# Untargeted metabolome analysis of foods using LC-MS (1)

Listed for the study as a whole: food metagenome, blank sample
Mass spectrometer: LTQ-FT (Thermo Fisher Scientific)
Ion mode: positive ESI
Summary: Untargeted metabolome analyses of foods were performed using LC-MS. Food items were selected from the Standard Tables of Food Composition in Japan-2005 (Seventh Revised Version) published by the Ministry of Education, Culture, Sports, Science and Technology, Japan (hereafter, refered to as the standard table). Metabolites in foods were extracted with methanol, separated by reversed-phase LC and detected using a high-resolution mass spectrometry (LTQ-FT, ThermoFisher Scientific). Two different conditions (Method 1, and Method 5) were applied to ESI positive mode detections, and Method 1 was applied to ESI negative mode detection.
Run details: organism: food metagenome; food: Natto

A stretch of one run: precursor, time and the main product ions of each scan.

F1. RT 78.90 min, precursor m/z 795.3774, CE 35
>50%: 777.4434, 557.4830. 10-50%: 776.5092, 724.9038, 664.0800, 746.5664, 608.9604, 703.9589, 759.7633, 681.0579, 662.4042, 735.5591, 599.9139, 524.8914, 751.2692, 693.5945, 677.6635, 699.9420. <10%: 730.4252, 397.2119, 742.5327, 591.4091.

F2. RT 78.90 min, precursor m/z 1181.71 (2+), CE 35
>50%: 1961.8441, 1976.4841, 1973.1271, 1990.9332. 10-50%: 770.2233, 1478.9336, 671.1383, 1958.0482, 954.2703, 1407.7682, 1592.0486, 883.2972, 558.1953, 1260.8848, 445.1778, 1690.9401, 1859.9459, 1929.8209. <10%: 1942.6687, 1692.0270, 1408.6906, 1479.9108.

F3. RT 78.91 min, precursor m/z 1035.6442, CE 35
>50%: 518.3347, 500.4734. 10-50%: 519.3909, 1018.3630, 501.5422, 955.0924, 999.3171, 923.6720. <10%: 974.8491, 702.3174, 977.6750, 992.8981, 548.5695, 801.7960, 878.5673, 767.6810, 887.6761, 854.8680, 701.3275.

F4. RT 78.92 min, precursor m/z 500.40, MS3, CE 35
>50%: 441.3369.

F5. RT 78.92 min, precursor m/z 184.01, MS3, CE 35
>50%: 85.9044. 10-50%: 124.9106. <10%: 59.9788.

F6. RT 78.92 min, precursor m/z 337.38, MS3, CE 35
>50%: 263.2453, 245.1862. 10-50%: 161.1584, 175.2026, 133.0946, 147.1204, 120.9223, 108.9903, 149.0288, 134.9679, 163.1177, 189.1086, 136.9869, 122.9854, 106.9996, 177.3034, 181.1768, 119.0735, 319.3022. <10%: 179.0525, 203.2707, 151.0413.

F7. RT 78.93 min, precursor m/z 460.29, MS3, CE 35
>50%: 263.3168, 173.0004, 417.5028. 10-50%: 414.2325, 333.2425, 322.0507, 444.4652, 245.3235, 420.2447, 324.6118, 393.1380, 175.1596.

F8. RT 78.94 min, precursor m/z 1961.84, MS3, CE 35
>50%: 1893.0337, 1946.1423. 10-50%: 1906.6667, 1904.7957, 1817.4209, 1874.2417, 1896.5808, 1951.5068, 1950.5249. <10%: 1921.7483, 1941.4387, 1863.4409, 1931.0261, 1873.2793, 1958.8523, 1804.8276, 1859.5161, 1923.0820, 1917.0276, 1955.4978, 1938.7183.

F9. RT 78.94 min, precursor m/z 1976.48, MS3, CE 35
>50%: 1835.5959, 1968.5720, 1941.0515. 10-50%: 1923.2361, 1912.5632, 1966.8582, 1923.8855, 1911.6250, 1940.1941, 1972.4407, 1921.9487, 1869.8796, 1910.4463, 1830.0637, 1960.5720, 1944.9290, 1938.4143, 1929.1301, 1854.3594, 1935.4802, 1852.6138, 1944.0388.

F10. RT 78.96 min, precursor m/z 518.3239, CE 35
>50%: 500.4803, 184.0728.

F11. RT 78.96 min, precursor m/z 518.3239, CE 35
>50%: 500.4134, 183.9910. 10-50%: 501.4586. <10%: 185.1254.

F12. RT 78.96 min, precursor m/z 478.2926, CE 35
>50%: 337.2950. <10%: 460.2979.

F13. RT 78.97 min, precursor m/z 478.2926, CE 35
>50%: 338.2884. 10-50%: 337.3009. <10%: 461.2697.

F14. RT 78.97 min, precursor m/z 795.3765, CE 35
>50%: 786.6369, 663.1417, 785.4499, 653.6125, 618.7170, 452.5137, 776.2706, 777.8896, 704.3698. 10-50%: 725.4862, 437.2143, 557.4005, 751.4842, 550.4815, 682.8660, 750.6166, 439.5102, 777.2205, 305.3272, 612.9516, 772.9953, 252.2990.

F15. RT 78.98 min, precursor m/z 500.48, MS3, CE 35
>50%: 441.2880. <10%: 162.9036.

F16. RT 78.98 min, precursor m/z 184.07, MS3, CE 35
>50%: 85.9789. 10-50%: 124.9300, 166.0352. <10%: 59.9871, 70.8454, 103.8705.

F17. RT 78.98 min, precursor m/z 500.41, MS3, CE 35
>50%: 441.3509. 10-50%: 442.3938. <10%: 184.1446.

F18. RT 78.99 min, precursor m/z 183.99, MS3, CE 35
>50%: 85.9257. 10-50%: 124.8546. <10%: 59.8840, 165.9729.

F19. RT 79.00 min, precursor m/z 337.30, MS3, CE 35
>50%: 263.2412. 10-50%: 161.0215, 245.2029, 175.0993, 121.0518, 109.0345, 147.1136, 135.1025, 149.0280, 163.1517, 132.9610, 119.0693, 104.9589, 122.9655, 189.1397, 203.2090, 137.0272, 106.9590, 165.0011, 207.1103, 177.2744, 179.1830.

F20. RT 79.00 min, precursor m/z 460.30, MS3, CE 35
>50%: 263.1637. 10-50%: 417.2239, 306.4991, 245.3065, 337.4071, 362.5028. <10%: 348.0875, 259.3515, 360.8163, 154.9451, 442.4403, 289.4620.

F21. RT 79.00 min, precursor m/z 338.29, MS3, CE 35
>50%: 264.3349, 246.2365. 10-50%: 162.1809, 149.1157, 150.1191, 132.9325, 108.2035, 118.8529, 154.1616, 135.1042, 164.2367, 189.2461, 148.1877, 110.0480, 136.1304, 218.2484, 161.0853, 105.8808, 245.0905, 320.4505. <10%: 126.1644, 280.1796.

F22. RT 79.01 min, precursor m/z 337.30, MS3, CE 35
>50%: 263.2778. 10-50%: 149.1999, 191.4116, 165.1962, 151.3083, 161.0430, 177.2565, 147.1296, 133.1349, 112.3204, 97.0066, 217.1052, 235.1943, 197.1547. <10%: 122.8449, 207.0815, 104.7562, 319.3014, 212.9927.

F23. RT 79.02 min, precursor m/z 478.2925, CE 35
>50%: 337.3044. <10%: 460.2827.

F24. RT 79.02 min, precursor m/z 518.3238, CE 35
>50%: 500.4020, 184.0863, 501.4838. <10%: 185.1082.

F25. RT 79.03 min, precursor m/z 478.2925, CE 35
>50%: 338.3004, 337.3019. <10%: 461.3564, 460.2751.

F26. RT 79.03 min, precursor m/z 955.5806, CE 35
>50%: 478.1987. 10-50%: 337.3944, 527.2952. <10%: 862.7062, 937.2896, 913.0698, 856.8694, 834.0065, 793.7974, 919.3610, 551.6616, 659.1817, 909.6417, 899.4055, 893.7759, 829.5734, 479.0649, 467.2053, 879.5980, 938.0941, 776.7855, 672.6942.

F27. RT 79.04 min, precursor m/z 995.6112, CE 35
>50%: 815.4523, 977.6254, 890.9727, 922.7238, 960.3481, 879.8527, 872.9659, 865.5676. 10-50%: 433.3024, 701.9459, 835.1840, 658.4392, 966.8898, 946.6941, 882.5182, 738.2145, 934.2290, 650.1346, 915.7615, 906.7574, 752.4662, 597.3339.

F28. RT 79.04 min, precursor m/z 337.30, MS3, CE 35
>50%: 263.3127, 245.2781. 10-50%: 120.9298, 161.0457, 149.0846, 146.9889, 108.9877, 135.0563, 188.9493, 163.0732, 175.0626, 133.0437, 123.0390, 119.0407, 203.1338, 177.2389, 106.9812. <10%: 167.1406, 137.0061, 179.1661, 151.0848, 97.0159.

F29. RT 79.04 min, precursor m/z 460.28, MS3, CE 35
>50%: 263.0682, 433.5629. 10-50%: 442.4849, 417.2172, 292.5765, 155.1102, 150.9429, 245.3067, 161.1062.

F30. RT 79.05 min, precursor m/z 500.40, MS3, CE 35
>50%: 441.3152. 10-50%: 442.3741.

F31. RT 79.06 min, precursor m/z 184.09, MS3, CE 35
>50%: 85.9915. 10-50%: 124.9080. <10%: 59.9365, 166.0666.

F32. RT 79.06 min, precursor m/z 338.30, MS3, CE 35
>50%: 264.2898. 10-50%: 246.2094, 149.9958, 175.2547, 134.9805, 109.1138, 161.0946, 148.0733, 166.1399, 263.3301, 162.1905, 136.0261, 137.0329, 189.2180, 110.0427, 218.1321, 176.2112, 133.9002, 120.0277, 105.1129, 164.0699, 124.0065.

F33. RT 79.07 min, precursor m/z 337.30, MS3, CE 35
>50%: 263.2346, 121.0180. 10-50%: 175.0233, 149.0493, 133.0186, 135.0057, 123.0570, 245.3818, 162.9641, 118.9910, 146.9726, 319.3401, 160.9413, 104.9751, 235.0692. <10%: 151.0375, 203.0428, 109.1007, 291.4055, 283.3505, 199.3889, 143.9868.

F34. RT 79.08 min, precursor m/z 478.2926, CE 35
>50%: 338.3017, 337.3004. <10%: 461.3120, 460.2161.

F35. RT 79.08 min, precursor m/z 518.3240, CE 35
>50%: 500.4034, 183.9952. 10-50%: 501.3960. <10%: 185.0978.

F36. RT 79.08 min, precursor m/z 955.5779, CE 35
>50%: 478.1887. 10-50%: 337.3680. <10%: 826.6898, 460.1475, 893.7641.

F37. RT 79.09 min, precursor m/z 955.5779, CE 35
>50%: 478.1956, 479.2050. 10-50%: 337.2607, 338.3514, 918.2661, 851.4164. <10%: 855.8963, 696.7734, 752.1909, 291.1493, 944.0439, 460.3715, 511.4520, 782.5676, 461.3860, 631.4302, 938.6324, 736.5009, 847.6660, 689.4705.

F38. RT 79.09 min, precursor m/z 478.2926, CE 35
>50%: 339.3986. 10-50%: 337.3103, 338.3590, 462.3028.

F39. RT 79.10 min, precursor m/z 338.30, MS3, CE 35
>50%: 264.3298. 10-50%: 176.2550, 246.2414, 147.0350, 147.9805, 163.1527, 162.1625, 320.5205, 149.0802, 138.0299, 120.7776, 263.1865, 133.0602, 135.9688, 121.9921, 119.2229, 178.4657, 133.8499, 164.1149, 245.1956, 161.1149, 175.1574.

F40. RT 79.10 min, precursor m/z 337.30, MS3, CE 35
>50%: 263.2115, 160.9384, 132.9844, 175.1918, 108.9334. 10-50%: 137.1926, 123.0509, 189.0372, 151.0445, 177.2879, 165.2794, 119.1471, 167.3005, 225.3308, 126.9372, 179.3366, 121.1152, 148.9960, 203.1017, 105.1012, 106.9903, 289.4687.

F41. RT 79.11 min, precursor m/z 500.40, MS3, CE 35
>50%: 441.2978. 10-50%: 442.3333. <10%: 163.0435.

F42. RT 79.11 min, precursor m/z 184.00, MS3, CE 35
>50%: 85.9904. 10-50%: 124.9695, 166.0527.

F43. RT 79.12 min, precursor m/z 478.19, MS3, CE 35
>50%: 337.3477. <10%: 206.1144.

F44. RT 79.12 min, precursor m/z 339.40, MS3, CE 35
>50%: 247.2645, 173.1406, 134.9659, 109.0571, 265.4716, 177.1536, 132.9019, 264.6313. 10-50%: 152.1184, 179.0621, 122.1070, 163.8983, 120.8983, 137.0512, 105.0941, 149.1576, 122.9950, 150.3534, 110.8103, 176.2847, 154.1700, 246.3556.

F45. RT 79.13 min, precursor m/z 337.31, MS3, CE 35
>50%: 263.3578, 161.1209. 10-50%: 109.0964, 175.0681, 251.4223, 245.3632, 190.8961, 134.7864, 153.2236, 151.9946, 139.0203, 133.0199, 193.2204. <10%: 173.1523, 147.0626, 141.1092.

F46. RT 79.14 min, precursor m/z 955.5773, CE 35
>50%: 478.2107. 10-50%: 337.3046.

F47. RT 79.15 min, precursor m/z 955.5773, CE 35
>50%: 478.2112. 10-50%: 479.1665, 338.2969, 803.6078, 652.4983, 857.7797. <10%: 596.2778, 900.2234, 479.7855, 687.5475, 902.3232, 920.5330.

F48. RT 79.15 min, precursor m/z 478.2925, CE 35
>50%: 339.3291. 10-50%: 338.3147, 337.3059, 462.3072.

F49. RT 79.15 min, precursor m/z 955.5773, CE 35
>50%: 479.2249, 480.2842, 478.3444. 10-50%: 338.4080, 902.7538, 913.7349, 929.0305, 771.4980, 857.8856, 637.7823, 814.7938, 894.2267, 753.4221, 482.3743, 788.9535, 939.8503. <10%: 801.6508, 937.0767, 923.4700, 860.5378, 339.3745, 741.6663.

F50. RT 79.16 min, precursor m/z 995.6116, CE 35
>50%: 951.5540. 10-50%: 924.5472, 873.5251, 847.6323, 930.0259, 514.0569, 831.1373, 802.9602, 625.3723, 953.8259, 934.5082, 938.4851, 933.4474, 642.4627, 956.2913, 739.1548, 976.7655, 595.5035, 581.4698, 617.0845, 777.4742, 791.2112.

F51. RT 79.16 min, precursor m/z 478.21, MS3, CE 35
>50%: 337.2906. <10%: 460.3939.

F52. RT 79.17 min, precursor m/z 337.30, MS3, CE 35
>50%: 149.1308, 291.4883. 10-50%: 122.9315, 146.8745, 121.0841, 151.2696, 221.1683, 175.3735, 263.1955, 109.0965, 164.4235, 105.1380, 181.0358. <10%: 106.9300, 137.3014.

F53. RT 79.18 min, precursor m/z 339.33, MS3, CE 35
>50%: 265.2991, 247.4051, 137.1372, 264.3412. 10-50%: 163.0958, 150.1590, 175.0764, 121.0894, 134.9519, 122.3087, 108.0289, 149.1436, 176.0822, 246.6075, 109.1394, 189.2995, 223.4226, 180.1315, 162.1552, 112.3039, 201.3102, 133.1678.

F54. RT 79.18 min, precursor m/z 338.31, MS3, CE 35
>50%: 134.8789, 264.2524, 178.3389, 122.2187. 10-50%: 107.1467, 263.2410, 133.1190, 110.1113, 205.2234, 190.0961, 150.1772, 293.3242, 163.0525, 136.8394, 137.7054, 149.1745, 95.5254, 108.5931, 171.9993, 202.4560, 179.2676, 148.1317.

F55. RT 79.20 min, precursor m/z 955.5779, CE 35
>50%: 478.1118, 337.3303, 479.2779. 10-50%: 338.2524. <10%: 913.1113, 937.6599.

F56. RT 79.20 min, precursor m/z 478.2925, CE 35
>50%: 339.4028. 10-50%: 338.3843, 337.3015. <10%: 462.2556.

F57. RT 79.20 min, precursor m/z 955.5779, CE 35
>50%: 479.1998. 10-50%: 337.2893, 478.1685, 338.3975, 480.2182, 884.1100, 583.3438, 939.6589. <10%: 860.4124, 837.0259, 492.0688, 716.8148, 804.3530, 294.9938, 914.3987, 752.1146, 633.0969, 855.4451, 891.4681, 771.5400, 810.6664, 775.6224.

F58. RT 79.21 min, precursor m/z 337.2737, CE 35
>50%: 263.1707, 245.2701, 161.1346. 10-50%: 146.8954, 319.2767, 132.9740, 163.0184, 175.1371, 121.0249, 149.1326, 137.0106, 122.9873, 135.0870, 119.0381, 108.9232, 189.1075, 151.0883, 179.0779, 165.0934, 104.9933. <10%: 195.0428, 177.1265.

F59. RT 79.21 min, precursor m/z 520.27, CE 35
>50%: 501.4316, 502.2816, 184.0078. 10-50%: 415.2095, 335.3119, 185.0702. <10%: 261.1791.

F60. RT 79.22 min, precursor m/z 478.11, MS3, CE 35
>50%: 337.3310. <10%: 460.2389.

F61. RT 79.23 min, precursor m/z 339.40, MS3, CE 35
>50%: 265.2678, 147.8815, 165.1023, 247.2781, 264.4396, 161.2271. 10-50%: 149.1733, 133.0397, 191.1146, 109.0484, 180.4361, 152.9993, 161.9506, 246.3619, 177.9982, 164.0410, 237.3023, 111.2476, 176.2408, 281.2655, 301.5586, 181.1339.

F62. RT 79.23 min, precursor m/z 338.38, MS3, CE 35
>50%: 264.2781. 10-50%: 147.1038, 122.8555, 134.8859, 246.2886, 162.0141, 149.9768, 162.9330, 123.9804, 148.0658, 176.0936, 165.1115, 177.9739, 203.9318, 119.1029, 106.9425, 175.1725, 108.0496, 133.1512, 105.9951, 189.1812, 161.0481.

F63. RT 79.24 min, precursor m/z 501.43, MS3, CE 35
>50%: 442.3336. 10-50%: 443.4872, 441.3032, 415.0611, 261.5166. <10%: 474.3746, 355.1998, 306.3603.
